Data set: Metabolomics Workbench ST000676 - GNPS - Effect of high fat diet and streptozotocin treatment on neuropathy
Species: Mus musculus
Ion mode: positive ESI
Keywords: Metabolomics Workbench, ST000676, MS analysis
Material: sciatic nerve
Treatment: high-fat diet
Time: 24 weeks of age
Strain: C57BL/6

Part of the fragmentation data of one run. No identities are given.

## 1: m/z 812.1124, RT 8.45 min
strong (>30%): 632.6345 794.6866
medium (5-30%): 264.2682 614.6222 650.6451

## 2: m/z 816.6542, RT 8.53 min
strong (>30%): 184.0726 185.0755 636.6549 653.6624 654.6658
medium (5-30%): 634.6488 635.6520 652.6581 798.6928 814.0927
weak (<5%): 124.9993

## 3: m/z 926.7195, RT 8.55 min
strong (>30%): 868.6722
medium (5-30%): 184.0739 866.6074 926.7231

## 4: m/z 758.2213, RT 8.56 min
strong (>30%): 758.2209
medium (5-30%): 281.0500 341.0186 429.0921 503.1050
weak (<5%): 147.0641 184.0728 207.0320 221.0848 339.2867 355.0698 367.3306 392.2962 415.0399 420.3342 429.1184 617.5732 741.1993

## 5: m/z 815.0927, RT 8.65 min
strong (>30%): 184.0725 634.6470 652.6619 796.6926
medium (5-30%): 185.0759 264.2652 284.2959
weak (<5%): 265.2725

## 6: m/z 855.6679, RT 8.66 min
strong (>30%): 714.6471 844.6803 855.6749
medium (5-30%): 184.0720 807.5887
weak (<5%): 683.5899 713.6428 845.6899

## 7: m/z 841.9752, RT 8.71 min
strong (>30%): 184.0732 661.6671 823.7165
medium (5-30%): 643.6593 658.6378 660.6611 679.6789 782.6257 816.7024 837.6826 838.6826 839.6963
weak (<5%): 264.2690 678.6749 815.6990

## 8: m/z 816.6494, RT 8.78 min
strong (>30%): 184.0729 675.6291
weak (<5%): 185.0759

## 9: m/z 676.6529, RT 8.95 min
strong (>30%): 658.6497 676.6556
medium (5-30%): 264.2666 292.2974 389.3046 391.3153 578.5245 640.6413 641.5616 659.5774 659.6004
weak (<5%): 292.3157 393.3337 641.5957

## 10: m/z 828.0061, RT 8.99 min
strong (>30%): 184.0729 647.6229 809.6948
medium (5-30%): 264.2716 265.2772 571.4682 629.6167 630.5898 630.6290 646.6052 646.6375 648.6022 648.6276 665.6693 687.6375 792.6765 810.6823 811.7114

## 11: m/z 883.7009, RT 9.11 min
strong (>30%): 872.7122
medium (5-30%): 184.0725 711.6254 835.6132 873.7148 883.7000

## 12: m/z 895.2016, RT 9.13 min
strong (>30%): 711.6270 835.6206 836.6163 895.1942
medium (5-30%): 146.9810 689.6443 690.6476 712.6291

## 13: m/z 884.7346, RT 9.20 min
strong (>30%): 184.0729 872.7117 873.7153 874.7183
medium (5-30%): 712.6310 835.6218 836.6225
weak (<5%): 711.6306 837.6249

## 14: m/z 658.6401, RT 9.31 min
strong (>30%): 640.6292 658.6489
medium (5-30%): 360.3508

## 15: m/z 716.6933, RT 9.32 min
strong (>30%): 716.6925
medium (5-30%): 59.0629 339.2948 378.2808 575.5102 601.5057 601.5328 699.5005 699.5696
weak (<5%): 184.0762 325.2610 356.9850 378.2955 601.5532

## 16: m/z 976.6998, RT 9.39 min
strong (>30%): 894.6924 976.6964
medium (5-30%): 835.6186
weak (<5%): 711.6327

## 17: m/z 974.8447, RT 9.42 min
strong (>30%): 974.8374
medium (5-30%): 873.7140
weak (<5%): 184.0731 264.2683 530.5281 548.5399 872.7156 874.7174 887.7346 892.6885 895.7039

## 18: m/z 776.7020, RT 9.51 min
strong (>30%): 477.3921 479.4083 491.4101 575.5024 587.5005 601.5188
medium (5-30%): 385.2740 503.4069 505.4237 517.4250 547.4692 561.4866 573.4850 589.5182 591.5430 603.5330 661.6121 759.6473

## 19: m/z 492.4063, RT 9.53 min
strong (>30%): 102.1280 492.4083
medium (5-30%): 321.2073 391.2990 462.8371 475.4533
weak (<5%): 60.0792 149.0227

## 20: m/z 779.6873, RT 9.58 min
strong (>30%): 744.6279
medium (5-30%): 59.0607 221.0447 388.2800 391.2559 461.2902 473.3185 474.3335 578.5147 726.6115 762.6233 762.6550
weak (<5%): 393.2935 492.3285 506.3878 606.5560 732.5919

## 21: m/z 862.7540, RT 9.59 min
strong (>30%): 603.5305
medium (5-30%): 184.0718 339.2862 545.4551 563.4703 575.5023 577.5163 602.5167 605.5386 631.5618 677.6327 689.6465 743.6262 827.7235
weak (<5%): 551.5027 845.7314

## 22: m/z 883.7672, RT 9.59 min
strong (>30%): 872.7074
medium (5-30%): 59.0617 184.0723 197.0791 599.5017 601.5237 824.5860 835.6234 865.7723 866.6823 866.7105
weak (<5%): 261.2206 700.6433 824.6198

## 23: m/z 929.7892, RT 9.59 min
strong (>30%): 871.7026 929.7758
weak (<5%): 184.0707 629.5272 842.6546 869.6489 870.6997 872.6867 894.6478 911.8024 911.8230

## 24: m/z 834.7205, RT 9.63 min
strong (>30%): 575.5023 577.5157 603.5349
medium (5-30%): 88.1126 549.4907 561.4523 817.6956
weak (<5%): 184.0708

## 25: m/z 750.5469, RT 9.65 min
strong (>30%): 451.4136 715.6607 750.5477
medium (5-30%): 339.2887
weak (<5%): 88.1131 707.5016 733.6776

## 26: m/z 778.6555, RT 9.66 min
strong (>30%): 479.4086 507.4409 575.4995 743.6208
medium (5-30%): 221.0476 389.3104 473.3307 481.4242 505.4241 519.4402 522.5242 533.4504 535.4699 547.4675 561.4796 589.5098 605.5534 725.6031

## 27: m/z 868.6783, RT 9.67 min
strong (>30%): 571.4683 573.4782 597.4847 599.4975 851.7066
medium (5-30%): 184.0730 546.4628 547.4618 549.4821 551.5069 569.4548 570.4568 572.4749 577.5201 579.5295 600.5054 601.5079 809.5903

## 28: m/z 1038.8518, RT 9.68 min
strong (>30%): 612.5922 1020.8790
medium (5-30%): 313.2731 339.2884 401.2885 427.3035 577.5176 594.5804 602.5836 620.5974 638.6090 640.6179
weak (<5%): 622.6119

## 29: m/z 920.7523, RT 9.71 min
strong (>30%): 603.5363 885.7894
medium (5-30%): 491.3750 575.5022 601.5211 605.5505 621.5420 764.6476 775.6674 903.7957
weak (<5%): 467.3779 735.6400

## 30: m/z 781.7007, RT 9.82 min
strong (>30%): 59.0616 722.5431 746.6357
medium (5-30%): 390.3004 390.3188 476.3400 507.4193 509.4438 550.4822 551.5125 578.5157 579.5020 580.5190 580.5465 601.5652 640.5833 683.6173 746.5964
